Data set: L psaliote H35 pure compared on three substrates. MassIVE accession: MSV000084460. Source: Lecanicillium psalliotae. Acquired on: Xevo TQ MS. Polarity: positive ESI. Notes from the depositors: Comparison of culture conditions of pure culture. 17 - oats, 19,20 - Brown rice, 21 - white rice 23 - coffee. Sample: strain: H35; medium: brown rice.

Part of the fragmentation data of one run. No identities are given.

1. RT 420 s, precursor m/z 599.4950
121.1050;34 143.0573;10 319.2233;100 320.2233;21 321.2297;15 327.2065;10 399.2123;9 442.1986;21 445.3103;10 458.2565;13 536.3107;16 559.3330;10 569.3573;11 582.2581;11

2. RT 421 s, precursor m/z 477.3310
183.1190;16 249.1621;10 275.1815;34 293.1495;12 309.2555;23 319.1668;30 320.1659;11 321.1865;18 377.2451;8 401.3181;54 402.3281;19 445.3078;47 446.3121;11 477.3324;100

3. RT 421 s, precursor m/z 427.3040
95.0835;24 97.0976;19 105.0700;21 161.0974;16 173.1020;21 191.1068;16 195.1104;18 203.0947;16 208.1437;14 285.1861;100 303.1966;42 408.2985;42 409.3026;98 409.3201;32

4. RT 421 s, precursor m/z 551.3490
414.2788;11 431.2906;100 432.2969;26 433.2892;8 449.3052;13 491.3128;69 492.3010;8 492.3198;15 493.3264;12 509.3181;30 510.3418;7 511.3024;57 511.3460;27 512.3143;11

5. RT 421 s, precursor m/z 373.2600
155.0925;29 197.1292;29 211.1500;39 221.1340;48 247.1532;29 248.1522;44 249.1629;86 250.1675;39 251.1818;100 252.1860;47 253.1949;45 275.1819;35 283.2375;39 289.1935;28

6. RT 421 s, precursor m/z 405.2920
133.0996;52 211.1478;33 249.1637;31 265.1551;25 280.1753;32 281.1547;32 282.1632;32 284.1742;50 339.3812;25 373.2957;39 389.2740;25 391.2935;100 391.3115;53 392.3021;28

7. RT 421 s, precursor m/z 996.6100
449.2857;1 520.0837;79 521.0876;17 575.0792;1 602.1262;18 603.1276;3 604.1467;1 620.1381;100 621.1368;35 622.1377;3 622.1600;2

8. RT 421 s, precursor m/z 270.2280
91.0533;52 95.0855;46 135.0564;54 135.1160;89 146.1111;43 197.1295;74 201.1299;100 202.1272;91 231.1747;74 241.2086;46 245.2314;57 250.1709;61 252.1832;57 254.0449;63

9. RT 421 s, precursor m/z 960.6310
154.0837;21 281.0733;7 309.0722;12 367.0783;100 368.0697;15 368.0910;11 376.3104;17 377.3203;14 395.0772;65 511.3176;9 531.1359;14 548.1478;24 549.1376;14 592.3391;7

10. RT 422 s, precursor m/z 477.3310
83.0797;14 105.0696;11 183.1167;12 309.2557;13 319.1703;24 345.2574;16 360.2464;12 401.3244;41 402.3192;12 403.2598;13 427.2980;14 445.3008;20 445.3183;22 477.3297;100

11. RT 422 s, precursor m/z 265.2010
135.1171;25 149.1380;81 183.1122;27 187.1166;24 195.1222;28 211.1081;27 219.1257;38 222.1412;26 239.1917;74 247.1536;35 249.1231;36 249.1613;100 249.1765;69 252.1515;31

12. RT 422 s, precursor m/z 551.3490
201.1269;10 413.2857;12 431.2923;36 432.2933;11 479.2738;11 491.3142;24 507.3382;10 509.3173;42 510.3204;22 511.3038;100 511.3456;18 512.3079;21 512.3668;15 551.3450;7

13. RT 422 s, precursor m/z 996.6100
140.0673;1 355.1999;1 520.0856;69 521.0895;15 522.0987;4 577.1231;2 602.1269;24 603.1118;3 603.1424;5 620.1363;100 621.1059;6 621.1449;45 622.1468;10 624.2011;1

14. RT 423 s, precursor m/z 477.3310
169.1050;5 200.1208;15 251.1285;5 277.1230;6 401.3300;12 414.1842;4 416.3005;6 416.3170;5 427.3219;4 437.2878;6 445.2927;4 446.3088;6 448.3256;5 477.3364;100

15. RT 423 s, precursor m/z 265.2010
97.0958;59 107.0868;49 145.0960;39 155.0894;45 181.0966;38 185.2122;41 195.1166;40 209.1302;38 223.1165;100 249.1587;39 250.1729;47 252.1427;58 253.1537;59 265.2022;57

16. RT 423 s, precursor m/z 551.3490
133.0862;23 207.1057;21 209.1239;18 431.3152;18 432.3132;23 478.2906;36 491.3146;51 509.3194;100 510.3262;46 511.2807;37 511.3052;73 511.3406;30 513.3370;55 533.3241;27

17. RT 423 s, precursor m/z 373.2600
183.1168;61 209.1313;42 211.1471;52 221.1341;50 235.1507;37 247.1452;41 248.1504;64 249.1561;62 250.1681;79 261.1656;55 266.9831;46 275.1745;56 291.2045;100 331.2305;61

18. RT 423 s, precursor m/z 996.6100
480.0970;8 511.3403;9 520.0507;6 520.0860;84 521.0842;6 575.3631;7 602.1343;7 603.1290;7 606.1609;7 620.1332;100 621.1503;40 622.1478;17 651.4539;13 979.4670;7

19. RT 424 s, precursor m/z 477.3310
151.1516;23 200.1199;82 200.1327;48 289.1927;14 289.2408;31 347.2676;13 354.1662;14 421.2834;18 444.3046;16 445.2997;23 447.3019;14 458.3662;20 462.3471;14 477.3364;100

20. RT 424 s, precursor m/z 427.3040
121.0999;27 135.1190;12 149.0976;12 189.1686;14 221.2258;15 237.1291;23 259.2094;15 287.2451;15 294.2259;12 313.2601;13 369.3176;15 409.3120;34 411.3593;18 427.3024;100

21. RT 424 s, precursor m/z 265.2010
157.1018;21 161.0982;25 162.1340;35 168.1003;20 169.1030;29 181.0956;75 195.1140;36 210.1393;28 224.1472;31 226.2164;23 236.1527;21 247.1517;51 249.1507;22 249.1646;100

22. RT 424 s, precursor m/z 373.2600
159.1181;31 171.1113;25 183.1156;57 195.1158;22 197.1376;19 209.1256;21 223.1428;24 249.1641;87 250.1643;32 251.1827;100 253.1972;28 265.1998;19 291.2043;30 293.2219;42

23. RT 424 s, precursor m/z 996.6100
171.0910;8 263.1620;12 291.1798;11 449.2040;13 460.3067;12 479.3584;10 520.0913;100 607.1978;9 620.1326;60 620.1647;15 621.1517;22 652.2488;10 752.5322;10 933.4371;11

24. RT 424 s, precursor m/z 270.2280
121.0618;23 130.0803;22 145.1044;100 169.0961;21 181.1081;23 195.1208;32 210.1336;29 213.1689;22 230.2375;20 237.1659;24 251.1837;35 252.1810;29 252.2503;23 253.1916;38

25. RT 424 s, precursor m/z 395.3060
211.1475;10 213.1652;15 237.1645;17 251.1773;19 253.1988;23 269.2399;17 293.2259;32 294.2295;13 307.2399;19 311.2269;17 311.2407;35 325.2559;11 377.3217;100 378.3225;23

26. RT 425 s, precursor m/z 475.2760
93.0692;48 165.1305;32 177.1115;37 262.0910;57 323.2717;59 347.8817;36 418.3228;33 419.2497;78 434.0989;32 435.2892;31 446.2954;35 446.3189;70 447.3115;100 475.2770;92

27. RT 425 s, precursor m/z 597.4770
138.0885;39 251.1795;45 299.1982;79 317.2145;65 319.2406;62 419.3046;49 431.3589;70 488.3087;51 555.3484;39 557.2858;48 579.3809;100 579.4508;45 583.3691;36 589.5256;95

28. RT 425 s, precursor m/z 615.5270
123.1177;26 137.1405;25 161.1296;37 199.1352;40 249.1657;27 261.2212;78 261.2962;25 335.2148;24 377.3184;41 491.2307;100 569.3520;49 574.3972;28 599.3505;33 600.3678;22

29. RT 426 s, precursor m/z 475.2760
173.0256;22 177.1154;17 185.1334;28 305.1327;21 416.2829;35 418.3121;100 443.3160;52 445.3215;17 446.2961;30 446.3178;56 446.4941;23 447.3120;44 458.3008;34 464.3109;29

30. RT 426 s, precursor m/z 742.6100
265.2500;2 339.2914;1 429.3480;2 601.5173;100 602.5217;36 602.7395;2 603.5254;14 604.5390;8 710.3348;1

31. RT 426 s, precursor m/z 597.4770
224.8815;9 245.1578;10 282.2788;8 301.2175;8 303.2176;9 317.2094;35 319.2252;100 320.2309;7 445.2700;14 477.3526;11 529.3173;10 556.3270;9 579.4284;19 579.4664;7

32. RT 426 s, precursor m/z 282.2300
93.0632;100 142.0800;37 161.0977;29 165.0758;59 185.1445;31 191.1075;78 195.1199;49 211.1126;32 225.1290;29 227.1080;32 227.1475;43 243.1697;32 247.2352;58 249.1657;37

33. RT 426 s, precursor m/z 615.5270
134.0964;46 149.1294;49 220.1311;50 245.2257;67 328.2661;47 415.3297;46 441.3271;62 503.2748;55 521.2502;71 573.4100;73 574.4271;68 585.3255;94 585.3557;100 597.4812;55

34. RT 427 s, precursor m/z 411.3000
105.0674;100 131.0817;32 133.0999;43 173.0959;50 186.1456;31 241.1526;53 242.1552;54 267.1712;45 268.1759;48 283.1717;34 392.2994;35 393.2824;50 396.2773;36 411.2949;40

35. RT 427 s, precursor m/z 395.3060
157.1034;25 195.1152;23 211.1453;25 236.1494;46 237.1632;26 239.1774;32 251.1788;43 293.2343;70 307.2338;28 311.2390;44 325.2466;31 377.3200;100 378.3211;42 379.3108;28

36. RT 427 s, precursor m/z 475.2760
230.1646;38 235.1457;32 263.1331;30 273.1262;39 341.1749;100 393.2724;38 395.2788;30 416.2825;34 426.2901;43 432.3441;38 434.3174;38 439.3293;29 443.1657;33 475.2806;38

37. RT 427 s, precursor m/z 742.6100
149.1328;2 247.2409;5 306.2766;2 308.3000;2 335.1356;1 337.2744;2 339.2894;2 339.3047;2 463.5619;1 601.5198;100 602.5193;38 602.7493;3 603.5289;23 604.5386;4

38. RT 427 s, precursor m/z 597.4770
317.2099;12 319.2257;100 320.2266;11 378.3006;4 566.3115;4 577.3016;4

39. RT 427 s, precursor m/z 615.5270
143.0866;52 191.1521;49 207.0305;61 245.1625;48 253.2590;80 257.0938;51 294.1183;48 335.2233;48 406.3113;61 535.3635;55 573.3788;48 577.3151;48 583.2017;52 597.4907;100

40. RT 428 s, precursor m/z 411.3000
77.0411;48 173.1267;37 176.1086;45 267.1831;46 268.1745;48 286.1919;83 315.2822;48 322.2269;44 326.2503;39 341.2509;58 392.2961;86 392.3127;61 393.3078;100 411.3055;97

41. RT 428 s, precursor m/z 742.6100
81.0683;1 95.0823;1 264.2346;2 265.2451;1 306.2852;1 325.2183;2 325.9452;1 601.5170;100 602.5205;42 603.5291;16 604.5267;2 618.7036;2 717.0237;1

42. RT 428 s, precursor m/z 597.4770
319.2253;100 320.2236;12

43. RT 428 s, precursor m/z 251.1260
136.0579;27 157.0966;22 158.0978;23 166.0781;18 183.1078;44 183.1191;21 185.1303;26 195.1180;100 196.1107;35 209.1304;98 235.1409;27 235.1589;22 236.1566;27 237.1650;42

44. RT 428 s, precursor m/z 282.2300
126.1309;16 134.0952;29 149.1309;45 154.1328;18 159.0814;19 177.0811;16 187.1116;93 193.1141;22 207.1205;17 225.1677;16 236.1596;16 239.1838;22 267.1703;100 267.2940;23

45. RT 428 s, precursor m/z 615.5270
127.0717;36 135.1105;21 137.1264;17 175.0452;19 180.1372;21 319.0513;18 335.2184;31 425.3416;31 477.3391;27 514.4510;21 523.4545;36 555.3011;27 573.3829;28 599.4991;100

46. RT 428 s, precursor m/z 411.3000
135.0856;17 145.1016;10 199.1436;11 210.1417;10 228.1459;18 268.1747;16 282.1907;12 285.1816;33 286.1898;100 326.2177;19 340.2401;23 374.2927;11 392.2982;26 393.3186;13

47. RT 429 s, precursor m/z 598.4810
299.1906;5 306.2843;4 317.2065;4 319.2234;100 320.2280;29 579.4346;11

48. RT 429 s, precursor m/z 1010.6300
520.0854;85 521.0901;16 522.0919;3 588.1586;2 591.1378;2 616.1429;37 617.1429;12 619.1436;2 634.1534;100 635.1570;33 636.1570;6

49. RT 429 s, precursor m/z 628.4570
117.0570;12 136.0621;82 183.1134;5 251.1796;7 252.1078;18 252.1832;5 253.1916;15 293.2271;7 377.3222;100 378.2972;6 378.3154;10 378.3360;5 430.2097;8 512.3641;5

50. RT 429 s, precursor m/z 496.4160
89.0596;49 105.0682;27 133.0843;68 195.0847;27 227.1287;40 236.1525;100 261.1348;43 273.1228;29 283.1783;97 437.3044;36 439.2933;55 478.2888;36 480.3644;88 481.2901;28

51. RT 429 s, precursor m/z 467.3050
109.1004;3 149.0669;2 231.1953;6 265.1579;5 297.1501;3 302.2537;4 347.2213;3 360.2906;3 379.2967;4 405.2737;9 407.2958;4 423.2822;3 437.2879;4 467.3117;100

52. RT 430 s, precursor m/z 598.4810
306.2744;3 319.2253;100 320.2281;23 321.2334;5 580.4355;9 596.6942;4

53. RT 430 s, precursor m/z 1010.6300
492.0762;1 503.0583;1 520.0845;80 521.0904;19 522.0916;4 588.1446;1 616.1428;31 617.1442;17 618.1537;1 619.1524;1 634.1553;100 634.3276;1 635.1536;32 636.1608;6

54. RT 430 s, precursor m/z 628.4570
136.0624;58 137.0645;8 155.0858;4 170.1027;4 183.1175;4 251.1796;10 252.1104;28 252.1798;5 253.1070;4 253.1948;13 293.2207;6 293.2339;10 377.3197;100 378.3192;26

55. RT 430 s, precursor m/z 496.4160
89.0595;20 133.0914;55 144.1041;38 159.1214;19 205.1094;20 223.1429;19 236.1471;20 283.1734;100 315.2472;22 439.3039;32 465.2570;28 466.3058;69 480.3672;36 494.5818;38

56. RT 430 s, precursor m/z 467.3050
97.0602;9 263.1384;18 281.1548;13 282.2256;21 285.1832;10 405.2753;22 405.3007;7 425.3013;7 426.3058;7 437.3014;15 438.3147;7 451.2887;10 455.1639;29 467.3119;100

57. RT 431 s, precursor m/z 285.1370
181.1081;54 187.1087;54 187.1362;33 191.1089;34 195.1157;34 200.1084;51 214.1329;77 225.1200;28 233.1853;39 235.1478;49 249.1661;62 251.1491;100 267.1815;54 269.1841;67

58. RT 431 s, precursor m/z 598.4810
299.1967;5 300.2006;4 306.2829;5 307.2805;4 319.2253;100 320.2271;24 579.4343;7 580.3824;4

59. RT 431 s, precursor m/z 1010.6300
507.3203;4 520.0784;51 520.1042;12 521.0905;14 607.1459;3 616.1211;26 616.1464;25 617.1196;4 617.1437;8 634.1509;100 635.1500;23 635.1727;12 636.1533;4 636.1761;5

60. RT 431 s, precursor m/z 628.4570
95.0837;4 136.0618;56 183.1159;5 251.1821;14 252.1086;18 253.1112;4 253.1918;10 283.2435;4 293.2239;16 307.2462;4 353.2639;10 377.3194;100 378.3237;33 531.2067;4
